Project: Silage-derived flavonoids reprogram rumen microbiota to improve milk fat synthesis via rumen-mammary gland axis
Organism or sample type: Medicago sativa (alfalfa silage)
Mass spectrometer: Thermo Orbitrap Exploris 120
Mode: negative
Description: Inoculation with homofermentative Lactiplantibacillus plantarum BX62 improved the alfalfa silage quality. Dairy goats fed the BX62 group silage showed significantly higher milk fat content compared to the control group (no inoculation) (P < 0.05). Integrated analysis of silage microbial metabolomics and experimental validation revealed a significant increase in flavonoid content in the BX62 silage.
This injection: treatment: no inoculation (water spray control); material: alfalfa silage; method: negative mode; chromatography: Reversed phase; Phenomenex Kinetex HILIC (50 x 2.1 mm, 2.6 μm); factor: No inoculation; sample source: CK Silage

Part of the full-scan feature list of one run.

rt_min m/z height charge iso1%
0.04 89.0240 3.3e7 - -
0.32 346.0099 2.0e7 1 33
0.33 485.0466 4.6e7 1 52
0.33 585.0475 2.3e7 - -
0.33 587.0462 1.8e7 1 46
0.33 443.0361 1.8e7 - -
0.33 586.0489 1.6e7 - -
0.33 217.0020 1.4e7 1 9
0.33 501.0241 1.2e7 1 40
0.33 627.0575 9.8e6 - -
0.33 444.0376 9.1e6 - -
0.33 525.0260 8.7e6 1 55
0.33 303.9997 8.3e6 1 28
0.33 343.0353 2.1e8 1 36
0.33 201.0245 1.6e8 1 12
0.33 301.0251 1.2e8 1 33
0.33 359.0129 1.8e7 1 21
0.33 178.9498 1.2e7 - -
0.33 320.9610 9.8e6 1 28
0.34 96.9596 6.1e7 - -
0.34 318.9912 2.8e7 1 31
0.34 276.9808 1.7e7 1 28
0.34 214.0198 1.2e7 1 11
0.35 132.0296 8.7e7 1 4
0.35 317.0534 5.4e7 1 10
0.35 267.0710 2.4e7 1 11
0.35 193.0345 1.9e7 1 6
0.35 176.9802 1.1e7 - -
0.35 146.0452 2.7e7 1 5
0.35 165.0397 2.6e7 1 5
0.35 135.0293 2.3e7 1 4
0.35 195.0501 1.7e7 1 6
0.35 215.0318 1.6e7 1 16
0.36 149.0447 4.6e8 1 6
0.36 337.0529 2.7e7 1 10
0.36 199.0370 8.9e6 1 10
0.37 131.0456 2.3e7 1 5
0.37 156.9901 9.5e6 - -
0.37 74.0244 8.4e6 - -
0.37 229.0473 4.5e7 1 12
0.37 88.0401 4.2e7 - -
0.37 277.0318 3.6e7 1 9
0.38 253.0917 1.2e8 1 10
0.38 193.0708 6.3e7 1 8
0.38 102.0556 4.2e7 1 4
0.38 118.0504 2.9e7 1 5
0.38 282.1181 1.4e7 1 11
0.38 296.1337 1.1e7 1 12
0.38 223.0812 9.2e6 1 10
0.38 114.0555 6.6e7 1 5
0.38 90.0275 2.5e7 - -
0.38 217.0109 2.4e7 1 7
0.38 308.1337 1.5e7 1 13
0.38 209.0656 1.2e7 1 9
0.39 116.0711 5.8e7 1 4
0.39 128.0346 4.3e7 1 7
0.39 321.0811 1.8e7 1 13
0.39 241.0917 1.4e7 1 9
0.39 310.1492 1.3e7 1 17
0.39 239.0761 9.2e6 1 8
0.40 283.1020 1.1e8 1 11
0.40 173.0923 2.5e7 1 8
0.40 269.0865 1.2e7 1 9
0.40 237.0604 3.2e7 1 9
0.40 103.0032 2.2e7 - -
0.40 291.0558 1.8e7 1 19
0.41 111.0195 2.3e7 1 5
0.41 307.0333 2.3e7 1 10
0.41 160.0607 1.1e7 1 7
0.41 215.1026 1.1e7 1 12
0.41 134.0465 8.7e6 1 7
0.41 89.0239 2.1e9 1 3
0.41 307.0825 1.4e8 1 10
0.41 247.0618 5.3e7 1 8
0.41 306.0863 3.5e7 - -
0.41 179.0552 2.2e7 - -
0.41 246.0655 1.4e7 - -
0.41 221.0655 9.8e6 1 8
0.42 187.0410 4.6e7 1 7
0.42 73.0291 2.8e7 - -
0.42 245.1130 1.3e7 1 12
0.42 186.0446 1.3e7 1 8
0.43 130.0867 3.6e7 - -
0.43 151.0253 1.4e7 - -
0.43 133.0499 9.4e6 - -
0.44 117.0186 1.9e9 1 5
0.44 103.0032 3.3e7 1 4
0.44 191.0551 2.1e7 1 6
0.44 161.0447 1.0e8 1 6
0.44 103.0395 2.1e7 - -
0.44 175.0239 1.7e7 1 8
0.44 306.1179 9.3e6 1 16
0.45 99.0083 3.6e7 1 4
0.45 225.0869 2.0e7 1 12
0.45 273.0004 9.9e6 - -
0.46 89.0240 1.0e9 - -
0.47 103.0395 1.2e8 1 4
0.47 130.0867 6.3e7 - -
0.48 132.0296 3.3e7 - -
0.48 213.1234 2.4e7 1 11
0.50 131.0343 1.8e7 1 5
0.51 89.0239 1.0e9 1 4
0.51 96.9596 1.2e7 - -
0.51 134.0465 1.1e7 1 6
0.51 118.0221 3.8e7 - -
0.52 130.0867 8.9e7 1 6
0.52 116.0712 2.2e7 1 5
0.52 102.0555 1.1e7 1 4
0.53 114.0555 1.4e7 - -
0.53 90.0273 3.0e7 - -
0.57 99.0083 9.8e6 - -
0.57 132.0296 1.7e7 - -
0.58 114.0555 1.4e7 - -
0.60 89.0240 5.4e8 - -
0.62 225.0870 4.4e7 1 11
0.62 73.0291 2.0e7 - -
0.62 125.0350 1.8e7 1 5
0.63 164.0708 3.4e8 1 9
0.63 213.1234 1.0e8 1 11
0.63 96.9596 1.7e7 - -
0.63 229.1546 1.7e7 1 11
0.63 285.1079 8.9e6 1 14
0.63 182.0450 8.4e6 - -
0.63 131.0344 1.7e7 1 6
0.64 161.0812 1.2e7 1 7
0.66 227.1027 3.1e7 1 11
0.66 365.0166 3.4e7 1 14
0.66 182.0047 9.0e6 2 13
0.68 89.0240 4.3e8 - -
0.72 218.1024 2.8e7 1 10
0.77 117.0551 1.8e7 1 6
0.78 99.0083 2.9e7 1 4
0.78 190.0535 1.6e7 - -
0.80 158.0815 1.7e7 1 8
0.81 89.0240 2.7e8 - -
0.81 181.0498 3.0e7 1 10
0.83 153.0186 4.8e7 1 8
0.84 216.0867 2.7e7 1 9
0.84 417.1020 1.6e7 1 18
0.84 198.0763 8.7e6 1 10
0.87 114.0555 8.7e6 - -
0.91 89.0240 2.3e8 - -
0.94 227.1390 3.7e7 1 13
1.00 203.0816 2.2e8 1 13
1.00 407.1706 2.8e7 1 24
1.00 429.1526 1.2e7 - -
1.02 89.0240 2.0e8 - -
1.04 153.0186 2.8e7 - -
1.06 89.0240 1.9e8 - -
1.10 327.0707 4.7e7 1 15
1.11 89.0240 1.7e8 - -
1.12 89.0240 1.7e8 - -
1.12 153.0186 2.8e7 - -
1.17 153.0186 3.5e7 - -
1.27 89.0240 1.4e8 - -
1.36 188.0920 1.5e7 1 9
1.39 89.0241 1.2e8 - -
1.51 129.0552 8.6e6 1 7
1.53 89.0240 1.0e8 - -
1.58 89.0240 1.1e8 - -
1.64 89.0240 1.0e8 - -
1.69 89.0240 9.7e7 - -
1.84 89.0240 9.1e7 - -
1.90 89.0241 8.3e7 - -
1.95 89.0240 8.5e7 - -
2.03 87.0449 8.3e6 1 4
2.05 89.0240 8.1e7 - -
2.17 89.0240 7.8e7 - -
2.23 220.1003 1.8e7 1 10
2.32 145.0499 2.7e7 - -
2.32 89.0240 8.3e7 - -
2.35 99.0083 5.2e7 1 4
2.35 145.0500 3.0e7 1 7
2.45 137.0237 8.6e7 1 8
2.45 89.0240 8.3e7 - -
2.48 131.0707 4.5e7 - -
2.48 179.0341 4.1e7 1 10
2.50 253.0341 1.7e8 1 12
2.50 165.0549 1.3e7 1 10
2.50 229.0971 9.9e6 - -
2.52 259.0710 1.4e8 1 14
2.52 215.0815 3.9e7 1 14
2.52 250.0709 3.8e7 1 13
2.52 181.0497 2.2e7 1 12
2.53 223.0238 9.1e6 1 12
2.56 289.1180 1.8e7 1 17
2.57 261.1232 2.0e7 1 16
2.59 241.1182 5.5e7 1 12
2.59 299.1486 9.5e6 1 17
2.60 277.1544 9.0e6 1 16
2.61 131.0707 1.4e8 1 6
2.61 595.1645 1.0e7 1 29
2.61 159.0655 8.3e6 1 8
2.62 167.0341 5.9e7 1 9
2.62 164.0709 2.1e7 - -
2.63 236.0553 7.2e7 1 12
2.64 177.0184 7.0e7 1 10
2.64 429.1416 1.7e7 1 18
2.64 202.1075 6.2e7 1 9
2.64 257.1382 1.4e7 1 16
2.66 327.0713 6.5e7 1 16
2.66 197.0445 2.4e7 1 10
2.66 137.0237 1.2e7 1 7
2.67 281.0653 1.0e7 1 14
2.68 579.2634 4.4e7 1 27
2.68 287.0660 4.0e7 1 16
2.68 255.1225 2.8e7 1 13
2.68 555.2191 1.8e7 1 27
2.68 519.2423 1.0e7 1 25
2.68 351.1280 9.3e6 1 14
2.68 756.3053 8.9e6 1 39
2.69 770.3209 1.8e7 1 39
2.70 89.0240 7.7e7 - -
2.70 192.0657 9.1e6 - -
2.71 206.0812 3.1e8 1 12
2.71 501.1494 3.0e7 1 29
2.71 179.0341 2.9e7 1 11
2.71 481.1808 2.0e7 1 25
2.71 130.0867 1.6e7 1 7
2.72 172.0971 1.3e8 1 9
2.72 445.2059 4.1e7 1 22
2.72 636.2636 1.6e7 1 35
2.72 421.1616 1.4e7 1 17
2.72 558.2898 1.2e7 1 29
2.72 121.0289 1.4e7 - -
2.73 303.1798 3.2e7 1 16
2.73 213.0758 1.3e7 1 13
2.74 230.1022 9.0e7 1 11
2.74 212.0918 5.5e7 1 10
2.74 593.1487 1.7e7 1 30
2.74 267.0861 1.1e7 1 13
2.74 197.0809 1.3e7 1 11
2.74 551.2476 9.2e6 1 30
2.75 420.1790 4.8e7 1 19
2.75 517.1541 2.7e7 1 23
2.75 275.1024 2.6e7 1 15
2.75 281.1382 1.4e7 1 18
2.77 529.1904 1.4e7 1 27
2.78 165.0547 8.6e8 1 10
2.78 147.0444 2.7e7 1 11
2.79 121.0289 5.8e7 - -
2.79 239.0913 4.2e7 1 14
2.79 331.1172 2.2e7 1 20
2.80 225.1121 3.7e7 1 13
2.80 679.2593 2.0e7 1 40
2.81 371.0965 4.0e7 1 17
2.81 563.1383 2.9e7 1 28
2.81 639.1904 2.5e7 1 33
2.81 236.0917 2.3e7 1 14
2.81 252.0502 1.0e7 - -
2.82 237.0392 1.8e8 1 13
2.82 121.0289 8.3e7 1 7
2.82 494.0864 1.1e7 2 48
2.83 228.0866 1.6e7 1 12
2.85 89.0240 7.9e7 - -
2.86 202.1074 3.5e8 1 10
2.86 215.0914 1.1e8 1 11
2.86 447.0912 6.4e7 1 23
2.86 264.0864 6.2e7 1 15
2.86 305.0686 4.1e7 1 14
2.86 246.0759 2.5e7 1 14
2.86 197.0809 1.4e7 1 12
2.86 201.1123 1.0e7 1 22
2.86 281.1380 9.3e6 1 17
2.86 349.0578 5.2e8 1 15
2.86 225.0757 9.0e7 1 12
2.86 405.2223 1.2e7 1 21
2.88 157.0862 2.2e7 1 9
2.89 135.0446 3.0e7 1 9
2.89 195.0652 5.5e8 1 11
2.89 391.1381 1.7e7 1 23
2.89 533.1278 1.3e7 1 30
2.89 375.1428 1.1e7 1 21
2.89 571.2163 8.8e6 1 35
2.91 137.0236 1.8e9 1 8
2.91 93.0341 6.2e7 1 6
2.91 385.1149 3.7e7 1 18
2.91 297.0365 1.1e7 1 15
2.91 585.1954 8.7e6 1 32
2.92 283.1537 1.0e7 1 17
2.93 389.1222 5.1e7 1 22
2.93 516.0992 1.2e8 2 50
2.93 711.1643 8.4e6 2 67
2.94 1033.2056 9.1e6 1 53
2.94 223.0600 1.4e7 1 12
2.95 387.0915 1.7e7 1 19
2.95 667.1847 1.0e7 1 32
2.96 397.1860 1.9e7 1 23
2.96 501.0940 9.2e7 2 51
2.96 1003.1951 1.0e7 1 50
2.97 217.1070 2.2e7 1 11
2.97 461.1068 1.9e7 1 25
2.97 391.1381 1.4e7 1 22
2.97 973.1846 1.3e7 1 41
2.97 236.0916 3.0e8 1 14
2.97 486.0888 1.1e8 2 49
2.97 579.1708 3.8e7 1 31
2.97 526.1807 2.8e7 1 31
2.97 473.1908 1.4e7 1 27
2.98 203.0816 2.8e7 1 12
2.99 245.0919 2.9e8 1 14
2.99 279.1223 3.8e7 1 15
2.99 262.1105 3.6e7 1 12
2.99 289.0815 1.9e7 1 17
2.99 306.1001 9.7e6 1 13
2.99 247.1538 1.2e8 1 13
2.99 197.0809 3.3e7 1 11
2.99 275.0660 3.1e7 1 14
3.00 431.0963 1.1e7 1 25
3.00 204.0656 5.5e7 1 12
3.00 405.1746 1.3e7 1 20
3.01 193.0496 7.5e7 1 11
3.01 163.0392 3.9e7 1 10
3.01 405.1536 8.7e6 1 23
3.02 623.1229 1.6e7 1 28
3.02 173.0810 1.3e7 1 9
3.02 221.0842 9.5e6 1 10
3.03 491.1749 1.0e7 1 21
3.04 285.1694 2.0e7 1 16
3.05 153.0185 6.7e8 1 8
3.05 329.0264 1.2e7 1 15
3.05 789.2214 7.9e7 1 40
3.05 261.1331 1.7e7 1 14
3.05 259.1538 1.6e7 1 13
3.05 421.0757 9.1e6 2 43
3.06 301.0339 3.9e7 1 17
3.06 159.1018 1.0e7 1 9
3.06 623.1590 2.5e7 1 31
3.06 513.1958 8.3e6 1 25
3.07 101.0603 1.1e7 1 6
3.07 345.1074 8.7e6 1 21
3.08 239.1277 6.8e7 1 14
3.08 443.0888 5.4e7 2 46
3.08 887.1851 3.0e7 1 45
3.08 315.1798 2.0e7 1 16
3.08 275.1024 1.9e7 1 15
3.08 295.0479 1.0e7 1 13
3.08 203.1278 1.7e7 1 11
3.09 555.2213 1.3e7 1 34
3.09 406.0704 1.1e7 2 38
3.09 471.0837 4.6e7 2 48
3.10 481.0756 2.5e7 1 26
3.10 387.1641 1.1e7 1 17
3.10 325.0914 2.6e7 1 17
3.10 357.1325 2.0e7 1 21
3.11 516.0993 1.7e8 2 52
3.12 217.1070 3.7e7 1 11
3.12 1033.2058 1.0e7 1 49
3.12 491.1749 1.2e7 1 25
3.12 409.0427 9.9e6 1 16
3.13 505.0966 1.5e8 1 25
3.13 361.2213 6.0e7 - -
3.13 361.1640 2.4e7 1 20
3.13 319.2111 1.2e7 1 18
3.13 607.1280 1.2e7 1 31
3.13 593.1488 1.1e7 1 31
3.13 333.0601 1.0e7 1 19
3.13 387.1310 8.6e6 1 14
3.13 329.1379 1.8e7 1 21
3.13 359.1482 1.5e7 1 22
3.13 621.1797 1.0e7 1 27
3.14 499.1438 1.1e7 1 25
3.15 428.0834 7.9e7 2 45
3.15 857.1745 4.8e7 1 40
3.15 1003.1952 1.6e7 1 50
3.15 261.1331 1.1e7 1 15
3.16 501.0941 1.8e8 2 50
3.16 513.1955 6.2e7 1 25
3.16 229.1434 5.9e7 1 14
3.16 292.1210 1.7e7 1 11
3.16 317.1128 1.5e7 1 17
3.16 362.2247 1.2e7 - -
3.17 451.0651 1.3e7 1 26
3.18 583.2162 2.1e7 1 35
3.18 447.0913 1.7e7 1 21
3.18 283.0844 1.7e7 1 11
3.18 399.0802 1.4e7 2 36
3.18 217.1434 1.2e7 1 12
3.18 317.0652 8.7e6 1 18
3.19 486.0889 1.5e8 2 47
3.19 185.0810 2.3e7 1 11
3.19 563.1382 1.3e7 1 30
3.19 585.2319 1.1e7 1 31
3.19 281.1381 1.2e7 1 19
3.19 403.1590 1.2e7 1 20
3.20 287.1485 3.9e8 1 15
3.20 973.1848 1.2e7 1 48
3.21 437.0495 9.3e6 1 26
3.21 373.1273 8.9e6 1 25
3.21 632.2840 1.3e7 2 63
3.22 241.1070 2.5e7 1 14
3.22 334.1678 1.9e7 1 17
3.22 413.0782 8.5e7 2 39
3.22 827.1641 3.8e7 1 41
3.22 329.0896 2.9e7 1 12
3.23 231.1226 4.1e7 1 12
3.23 271.1538 3.8e7 - -
3.23 641.2056 2.2e7 1 36
3.23 403.1744 1.4e7 1 24
3.23 176.0677 1.4e7 1 13
